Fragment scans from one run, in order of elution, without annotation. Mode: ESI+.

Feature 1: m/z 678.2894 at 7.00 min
105.071 11
117.069 13
119.084 15
129.069 15
131.085 15
141.068 10
143.085 19
145.101 19
151.100 9
152.107 11
155.086 12
157.100 14
165.116 18
167.083 11
169.100 18
171.116 23
195.117 12
196.124 13
197.131 11
217.147 70
247.157 100
248.159 11
277.167 86
307.178 56
307.680 19
337.188 16
468.220 11
498.229 10

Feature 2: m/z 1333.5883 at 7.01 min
131.084 17
145.100 25
171.116 19
183.116 15
197.131 20
223.147 17
433.285 61
434.289 21
493.305 90
494.309 34
511.315 16
553.325 83
554.329 32
613.346 86
614.349 38
673.365 95
674.369 42
733.385 96
734.389 44
793.405 100
794.409 46
853.426 77
854.430 39
913.446 57
914.451 31
973.467 34
974.471 19
1033.489 21

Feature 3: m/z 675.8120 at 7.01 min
117.070 11
129.069 11
131.085 14
143.085 16
145.101 19
151.101 9
155.084 10
157.098 14
165.115 12
169.099 17
171.116 25
183.116 9
195.119 11
196.124 9
197.131 14
217.147 72
247.157 98
256.159 10
277.167 100
278.170 10
307.178 63
307.680 27
337.186 14
337.690 12
346.193 9
438.209 11
468.219 12
498.227 10

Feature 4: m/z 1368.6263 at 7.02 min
433.285 38
493.306 65
494.310 24
553.326 68
554.328 24
613.346 70
614.350 31
673.365 88
674.369 35
695.277 64
695.778 42
733.386 90
734.389 39
751.397 26
793.405 100
794.411 48
853.426 85
854.430 41
913.446 70
914.448 37
973.468 49
1033.486 33
1213.549 25
1273.565 33
1274.571 24
1313.557 43
1314.561 24
1368.624 50

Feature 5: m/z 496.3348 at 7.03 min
86.097 3
104.107 21
105.111 2
124.999 7
166.060 1
184.072 100
185.076 7
186.078 2
258.108 2
313.271 5
314.272 1
419.247 1
478.328 4
496.335 17

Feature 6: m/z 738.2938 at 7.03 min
111.080 35
143.085 23
260.165 26
290.175 24
320.187 27
350.144 24
380.152 24
408.184 28
408.684 23
409.174 26
438.191 30
438.697 24
440.175 36
468.205 39
468.705 40
469.196 24
498.215 88
498.716 51
499.205 30
511.239 28
511.741 22
528.223 100
528.726 59
529.223 27
541.247 41
541.750 38
549.229 26
711.296 30

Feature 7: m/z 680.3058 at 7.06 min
117.069 16
119.085 17
129.067 20
131.084 24
141.069 16
143.084 31
145.101 24
155.085 24
169.101 25
171.116 25
178.124 21
181.101 24
183.115 20
195.113 21
197.132 31
217.146 16
230.154 38
247.155 15
248.161 15
260.165 70
277.170 30
290.176 100
307.679 27
320.187 65
320.687 44
350.195 34
438.212 24
498.230 27

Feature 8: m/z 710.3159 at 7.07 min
105.068 10
117.068 11
119.086 8
129.069 8
131.085 12
143.085 15
145.100 15
155.084 10
157.101 14
164.108 8
165.116 13
167.087 9
169.099 11
171.116 12
178.123 17
183.116 11
195.115 10
197.131 11
221.133 8
230.155 46
260.165 65
290.175 100
291.178 14
320.185 77
320.687 42
321.189 9
350.195 41
350.695 18

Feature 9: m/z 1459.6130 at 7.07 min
519.319 2
520.324 2
528.224 3
528.726 2
579.338 2
580.344 2
639.360 2
640.365 2
699.379 2
700.383 2
708.284 2
738.294 9
738.796 7
739.297 3
759.401 2
760.405 3
819.421 2
820.426 3
880.446 3
881.450 2
940.466 3
1000.486 2
1060.506 1
1399.594 4
1400.599 2
1455.664 2
1456.663 2
1459.615 100

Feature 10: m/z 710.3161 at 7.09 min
117.070 16
129.069 16
131.085 20
143.084 16
145.100 23
155.084 10
157.100 14
164.108 11
165.115 18
169.101 20
171.116 15
178.123 22
181.100 10
184.123 10
195.116 12
197.130 18
209.130 14
230.155 63
260.165 83
261.165 13
290.174 100
291.176 12
320.186 91
320.687 42
321.187 11
350.195 58
350.698 29
380.207 11

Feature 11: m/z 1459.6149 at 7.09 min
519.319 1
520.323 2
528.225 3
528.726 1
579.338 1
580.345 2
639.360 2
640.363 2
699.381 2
700.384 2
708.288 2
738.295 7
738.796 6
739.296 3
759.399 2
760.403 3
819.420 1
820.424 3
879.439 1
880.444 3
940.464 3
1000.484 2
1060.506 1
1399.595 4
1400.599 3
1455.657 2
1456.665 1
1459.614 100

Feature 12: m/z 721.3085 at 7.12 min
119.085 11
129.070 13
131.085 14
143.085 15
145.100 20
155.086 12
157.100 14
169.099 15
171.115 19
181.101 10
183.116 11
197.131 15
209.129 17
223.146 10
230.155 43
260.165 69
290.176 100
291.177 10
299.180 13
320.186 76
320.687 36
329.191 11
350.195 47
350.695 23
380.208 13
511.235 10
541.248 11
541.750 12

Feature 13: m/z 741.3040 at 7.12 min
111.079 36
143.084 41
195.116 34
210.139 38
320.132 35
348.163 37
350.145 35
378.173 41
380.155 36
408.186 36
409.172 35
410.164 41
438.193 56
438.694 41
440.177 41
468.204 85
468.707 36
469.196 38
470.184 49
498.214 93
498.714 47
499.209 39
511.236 48
528.223 97
528.727 64
541.246 52
711.795 35
741.301 100

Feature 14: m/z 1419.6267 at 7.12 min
145.101 25
171.116 21
459.301 45
460.304 23
477.310 18
519.321 74
520.323 31
537.331 20
579.340 78
580.344 31
639.360 77
640.363 33
699.381 81
700.384 35
759.401 92
760.406 41
819.420 100
820.424 41
821.429 17
879.441 88
880.445 47
939.461 78
940.464 36
999.481 53
1000.485 31
1059.503 31
1060.509 20
1119.521 20

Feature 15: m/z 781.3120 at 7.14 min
111.081 43
223.147 27
273.170 42
303.184 41
333.193 39
363.204 26
423.173 26
451.203 31
453.181 33
481.212 40
483.192 37
511.223 66
511.725 38
512.220 28
513.204 29
524.245 28
541.231 100
541.734 61
542.228 46
554.257 41
571.241 80
571.743 64
572.242 30
584.264 39
592.244 26
754.312 39
754.812 32
781.314 27

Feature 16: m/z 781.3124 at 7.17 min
111.081 35
143.087 29
169.101 35
303.183 39
333.193 42
391.181 32
393.159 31
421.193 30
423.173 29
451.202 30
453.182 39
481.211 36
483.194 47
483.692 27
511.223 50
511.724 29
541.231 100
541.734 64
542.225 36
554.254 42
554.756 31
571.241 90
571.742 58
572.242 30
584.264 41
584.768 30
754.311 29
781.311 37

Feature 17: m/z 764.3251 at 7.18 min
105.070 9
117.069 9
131.085 14
143.085 19
145.100 20
155.085 11
157.100 11
169.100 14
171.116 16
177.117 10
178.124 15
181.100 10
183.116 11
191.133 11
195.116 10
197.133 16
243.163 31
273.173 51
303.183 87
303.684 43
333.192 100
333.695 46
334.199 11
363.203 70
363.704 33
364.206 9
393.213 37
393.715 20

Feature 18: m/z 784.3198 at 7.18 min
111.080 39
143.084 31
169.101 28
223.146 27
421.190 32
423.172 37
451.203 30
453.182 32
481.211 43
481.713 28
482.207 30
483.191 43
511.222 67
511.724 39
513.204 30
524.246 27
541.232 92
541.733 79
542.228 41
554.255 36
571.241 81
571.743 63
572.242 34
584.262 40
754.311 33
781.311 33
781.814 28
784.321 100

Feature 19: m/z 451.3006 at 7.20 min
97.101 2
105.068 4
109.101 12
111.115 3
123.117 10
133.101 14
134.104 3
135.115 4
145.102 2
147.118 9
149.134 5
152.108 2
159.115 2
161.132 7
163.145 3
175.146 40
176.151 6
187.147 25
188.150 5
201.165 8
215.183 3
257.225 100
258.230 23
259.230 3
273.219 3
359.255 4

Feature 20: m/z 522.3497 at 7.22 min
86.097 5
104.107 20
105.109 2
125.001 7
173.129 2
184.072 100
185.075 9
258.109 5
339.286 4
340.293 1
504.338 4
522.351 22

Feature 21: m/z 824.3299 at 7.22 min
111.081 35
143.084 27
346.200 41
376.211 32
466.188 27
494.217 32
496.198 38
524.232 40
524.730 28
525.224 31
526.210 34
554.239 62
554.740 35
555.238 44
556.222 27
584.249 100
584.747 66
585.250 38
597.275 36
597.772 30
614.261 54
614.757 52
615.258 31
627.285 37
627.785 38
797.331 56
797.828 34
824.327 49

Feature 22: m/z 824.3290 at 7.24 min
111.080 48
131.085 29
143.084 28
195.116 28
316.190 30
346.199 33
436.177 31
464.209 36
466.191 33
494.219 30
496.199 50
524.228 51
524.730 31
525.223 30
526.210 38
526.712 29
554.238 68
554.741 44
555.236 35
584.248 100
584.752 75
585.245 46
597.271 37
614.258 76
614.762 65
615.261 33
797.327 50
824.331 52

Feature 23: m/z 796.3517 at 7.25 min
143.084 23
145.100 19
155.085 14
169.101 21
171.116 17
181.100 12
190.123 12
191.131 13
197.130 13
204.139 12
221.132 13
223.147 14
256.170 30
286.180 47
286.683 28
316.190 76
316.692 40
346.201 100
346.703 55
347.204 16
376.211 86
376.712 52
377.214 17
406.221 49
406.723 31
407.222 12
436.231 16
436.731 13

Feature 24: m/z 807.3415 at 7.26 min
129.070 9
131.085 12
143.084 14
145.100 16
155.086 9
169.100 11
171.117 12
190.124 10
191.131 9
195.117 10
197.131 15
221.133 10
223.146 11
256.169 27
286.180 44
316.190 78
316.692 34
346.201 100
346.701 55
347.202 13
376.211 95
376.713 46
377.214 13
406.221 58
406.722 30
407.223 12
436.232 27
436.734 16

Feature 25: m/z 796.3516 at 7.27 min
117.070 14
129.070 16
131.085 13
143.084 17
145.100 20
155.085 14
157.099 16
167.086 13
169.100 19
171.115 22
183.118 15
191.130 17
195.115 16
197.132 16
221.134 13
256.169 38
286.180 54
316.191 80
316.692 38
346.201 100
346.702 57
376.211 96
376.712 51
377.213 14
406.221 66
406.723 30
436.230 26
436.733 15

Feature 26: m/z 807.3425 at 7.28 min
131.085 14
143.084 16
145.100 17
155.084 13
157.101 14
169.099 18
171.115 17
183.117 12
195.116 17
197.132 16
209.131 12
221.135 14
223.146 13
256.170 26
286.181 51
316.191 85
316.692 42
346.202 98
346.703 51
347.203 15
376.211 100
376.712 53
377.214 15
406.222 55
406.723 38
407.226 12
436.232 28
436.733 19

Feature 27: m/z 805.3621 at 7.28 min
129.070 13
131.084 15
143.085 16
145.101 19
155.084 13
167.085 13
169.099 14
171.116 16
191.132 14
195.115 13
197.130 20
221.135 15
223.147 13
256.171 25
286.179 41
316.190 73
316.692 40
346.201 100
346.702 58
347.204 13
355.206 12
376.211 84
376.713 42
377.212 17
406.221 56
406.724 33
436.232 32
436.733 19

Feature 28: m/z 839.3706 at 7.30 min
131.086 18
143.084 15
157.100 15
171.116 16
181.101 13
183.116 13
195.116 14
197.134 22
221.135 15
223.146 15
269.178 27
299.188 39
299.690 17
329.199 68
329.701 30
338.202 14
359.207 100
359.710 53
360.212 17
389.218 94
389.721 72
390.225 18
419.230 72
419.732 43
420.231 14
449.238 42
449.739 28
479.248 26

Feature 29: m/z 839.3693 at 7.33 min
129.069 14
131.085 14
143.084 20
145.102 17
157.100 16
169.100 15
171.116 16
183.116 12
197.132 16
221.134 13
269.178 20
299.188 40
299.688 18
329.199 63
329.700 32
359.208 93
359.710 49
389.219 100
389.721 56
390.223 19
419.229 73
419.732 48
420.231 15
449.239 58
449.741 36
450.241 13
479.249 25
479.750 15

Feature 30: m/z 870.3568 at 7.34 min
111.080 26
143.085 14
507.228 15
509.211 16
537.238 15
539.221 21
567.247 19
567.746 16
569.230 15
597.256 28
597.760 23
598.251 20
610.281 17
627.268 37
627.768 33
628.263 19
640.288 23
640.792 15
657.278 26
657.781 26
670.300 26
670.802 19
840.347 23
840.847 26
867.345 27
867.849 33
868.350 17
870.355 100

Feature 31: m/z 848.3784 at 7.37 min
131.085 19
143.085 16
145.100 14
169.100 17
171.115 15
195.115 14
197.131 18
221.132 16
223.149 15
269.177 22
299.188 44
299.691 20
329.199 61
329.699 35
359.209 93
359.710 50
360.209 15
368.214 16
389.218 100
389.720 60
390.220 17
419.228 84
419.731 45
420.231 15
449.240 54
449.740 35
479.248 29
479.751 23

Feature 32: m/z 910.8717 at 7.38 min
111.080 58
402.227 36
432.236 31
552.225 32
580.257 44
582.237 40
582.738 35
610.265 46
610.767 32
640.277 77
640.776 53
641.270 41
653.297 44
653.800 30
670.285 93
670.788 60
671.286 49
683.307 59
683.810 45
700.293 55
700.798 44
713.317 59
713.817 53
880.354 31
883.364 76
883.865 65
884.365 31
910.866 100

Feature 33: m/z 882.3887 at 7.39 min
143.085 13
145.101 19
169.101 16
171.116 20
195.115 16
197.131 17
221.131 13
282.186 19
312.195 35
312.697 14
342.207 52
342.707 27
372.215 76
372.718 40
373.220 14
402.225 85
402.727 49
403.232 19
432.238 100
432.738 63
433.238 20
462.247 75
462.747 47
463.251 15
492.257 56
492.760 37
522.267 25
522.771 13

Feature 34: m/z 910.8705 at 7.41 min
111.081 65
169.100 36
432.235 30
550.244 30
552.226 32
580.257 38
581.249 31
582.238 48
610.264 48
611.260 34
612.248 32
640.275 68
640.775 50
641.272 39
653.297 37
653.797 30
670.285 87
670.786 59
671.284 45
683.308 49
683.809 35
700.294 62
700.796 42
713.320 53
713.818 40
883.363 73
883.863 56
910.867 100

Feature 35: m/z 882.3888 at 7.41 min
131.085 19
143.086 18
145.101 19
169.101 18
171.116 18
195.115 18
221.132 19
223.147 17
282.184 19
312.195 35
312.698 20
342.205 57
342.708 28
372.216 86
372.717 42
373.219 18
402.226 100
402.727 56
403.230 20
432.237 99
432.738 56
433.241 18
462.247 65
462.747 46
463.252 16
492.257 41
492.760 23
522.267 24

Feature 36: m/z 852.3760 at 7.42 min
131.086 37
143.084 38
155.086 42
171.115 56
195.115 43
197.131 39
223.144 45
299.188 40
329.197 64
329.698 43
342.208 42
359.209 100
359.711 75
360.210 42
372.217 60
389.217 98
389.719 84
402.225 48
402.730 40
419.227 87
419.730 71
420.232 41
432.234 47
449.239 65
449.741 68
462.245 60
492.257 38
640.289 50

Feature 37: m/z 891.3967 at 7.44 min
145.100 23
169.100 17
171.117 19
183.116 14
197.130 14
282.185 16
312.195 31
312.697 14
342.206 61
342.708 35
351.212 13
372.215 69
372.718 43
402.226 96
402.729 57
403.230 20
411.230 13
432.236 100
432.739 63
433.239 22
462.248 90
462.748 54
463.252 19
492.256 53
492.757 36
493.258 14
522.265 33
522.767 22

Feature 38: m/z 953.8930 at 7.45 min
111.081 43
169.100 31
445.243 31
593.262 32
595.241 36
623.276 32
625.255 33
653.284 57
653.783 36
655.264 32
675.310 31
683.291 56
683.796 47
696.314 39
696.821 33
713.303 68
713.802 42
714.298 33
726.327 53
726.827 43
743.311 50
743.811 41
756.336 55
756.838 45
926.382 71
926.883 89
927.386 41
953.884 100

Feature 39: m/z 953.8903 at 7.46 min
111.080 62
475.253 32
595.244 34
623.273 38
625.252 36
653.284 54
653.785 36
666.304 38
675.308 35
683.291 58
683.794 34
684.288 37
696.316 58
696.816 45
705.320 34
713.302 55
713.804 63
714.303 36
726.324 67
726.827 51
743.311 49
743.815 40
756.336 58
756.837 55
926.381 78
926.884 75
927.383 33
953.885 100

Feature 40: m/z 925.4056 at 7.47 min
169.099 14
171.116 16
197.132 17
221.133 13
223.147 14
295.192 19
325.202 30
325.706 14
355.213 42
355.716 21
385.225 61
385.725 35
394.230 13
415.233 74
415.736 54
445.244 100
445.746 57
446.244 19
475.254 90
475.756 66
476.257 19
505.265 69
505.766 54
506.268 16
535.276 47
535.776 35
565.285 19
565.786 19

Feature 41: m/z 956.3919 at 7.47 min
111.080 14
595.247 10
625.255 12
653.281 14
653.784 10
666.305 9
675.310 10
683.291 15
683.792 13
684.289 9
696.315 13
696.817 11
713.304 20
713.805 19
714.304 10
726.325 17
726.829 14
743.313 13
743.816 12
756.332 17
756.838 17
926.381 20
926.882 22
953.380 24
953.885 34
954.387 21
954.885 10
956.393 100

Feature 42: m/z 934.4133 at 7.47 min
143.085 18
145.100 19
169.100 17
171.116 18
197.131 16
295.193 18
325.203 30
325.705 17
355.214 48
355.715 28
385.225 73
385.726 33
415.234 100
415.736 63
416.237 18
445.244 99
445.745 57
446.248 26
475.254 100
475.756 64
476.258 22
505.264 72
505.766 49
506.267 21
535.274 47
535.775 34
565.284 25
565.786 17

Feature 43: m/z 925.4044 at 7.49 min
143.085 19
145.100 27
155.085 20
169.101 29
171.117 26
195.116 19
197.131 20
295.194 21
325.203 46
325.706 19
355.214 69
355.715 29
385.225 70
385.726 47
415.234 97
415.735 57
416.236 20
445.244 98
445.746 65
446.247 25
475.254 100
475.757 67
505.265 72
505.767 51
506.267 22
535.274 52
535.778 34
565.284 26

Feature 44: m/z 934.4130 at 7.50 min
131.085 22
143.084 22
145.100 27
169.100 18
171.116 25
195.117 19
197.131 23
295.192 19
325.203 33
355.214 56
355.716 30
385.224 73
385.724 44
415.234 91
415.735 52
445.243 100
445.745 66
446.247 22
475.253 98
475.756 65
476.257 20
505.264 79
505.766 49
506.266 18
535.275 53
535.776 38
565.284 26
565.786 21

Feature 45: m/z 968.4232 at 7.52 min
131.085 22
145.100 25
169.100 23
171.116 30
197.131 25
308.199 27
338.209 22
368.223 55
368.721 33
398.230 66
398.732 48
428.242 81
428.744 52
458.252 96
458.754 66
459.255 22
488.262 100
488.764 78
489.265 21
518.272 81
518.773 59
519.275 21
548.281 63
548.783 44
549.285 23
578.292 41
578.792 31
608.302 23

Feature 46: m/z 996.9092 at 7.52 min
111.080 43
548.282 27
638.264 26
666.289 35
668.269 26
696.298 36
697.299 32
709.323 36
718.325 32
718.829 29
726.311 50
726.812 37
727.304 33
739.329 44
739.835 34
756.319 40
756.822 41
757.320 30
769.342 53
769.843 46
786.331 29
786.832 25
799.355 48
799.854 41
969.399 68
969.899 66
970.401 35
996.903 100

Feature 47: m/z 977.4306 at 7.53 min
143.084 18
145.100 22
169.100 19
171.117 18
197.131 18
338.211 26
368.221 46
368.723 29
398.231 71
398.732 37
428.241 78
428.743 46
458.252 93
458.753 58
459.254 22
488.262 100
488.763 70
489.266 26
518.272 96
518.774 64
519.275 25
548.281 70
548.783 51
549.285 20
578.291 50
578.793 38
608.301 30
608.802 22

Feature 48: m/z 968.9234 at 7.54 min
143.085 19
145.100 21
169.100 22
171.116 20
195.116 19
338.211 33
368.221 55
368.724 27
398.232 68
398.734 44
428.241 83
428.744 50
458.252 92
458.753 56
459.253 18
488.262 100
488.763 67
489.265 29
518.272 92
518.774 53
519.273 22
548.282 69
548.784 53
549.288 20
578.292 48
578.794 31
608.304 24
608.805 19

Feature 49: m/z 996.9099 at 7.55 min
111.080 57
518.271 34
638.261 28
668.274 32
688.316 27
696.300 42
696.800 32
697.294 28
709.324 36
718.327 34
718.831 30
726.310 56
726.812 41
727.308 34
739.333 58
739.835 40
756.321 57
756.823 44
757.316 28
769.341 63
769.846 55
786.331 42
799.354 55
799.853 56
969.400 69
969.901 74
970.405 30
996.902 100

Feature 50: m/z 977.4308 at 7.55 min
145.100 19
169.100 18
171.116 19
195.115 18
197.131 21
338.211 28
368.222 44
368.723 24
398.231 62
398.733 38
428.242 75
428.744 51
458.252 99
458.754 61
459.256 18
488.262 100
488.764 63
489.266 21
518.272 90
518.773 61
519.275 22
548.282 68
548.783 45
549.286 22
578.292 48
578.794 39
608.300 27
608.805 21

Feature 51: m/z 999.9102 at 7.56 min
111.081 14
638.263 8
696.302 8
696.803 8
709.320 9
709.825 8
718.328 9
718.828 8
726.312 11
726.816 8
727.308 7
739.335 13
739.835 9
756.321 11
756.822 10
769.344 13
769.844 12
786.332 7
786.833 9
799.352 12
799.853 10
969.398 19
969.902 16
970.402 11
996.401 22
996.903 21
997.402 17
999.909 100

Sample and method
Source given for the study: food metagenome
Instrument: maXis
Preparation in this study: Standard ethanol extraction of food; C18 reversed-phase UHPLC, Bruker maXis Impact, positive polarity LC-MS/MS.
This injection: extract: ethanol; material: food; method: C18 RP-UHPLC, positive polarity, maXis Impact
Project: GFOP - Food - Plate9 complex
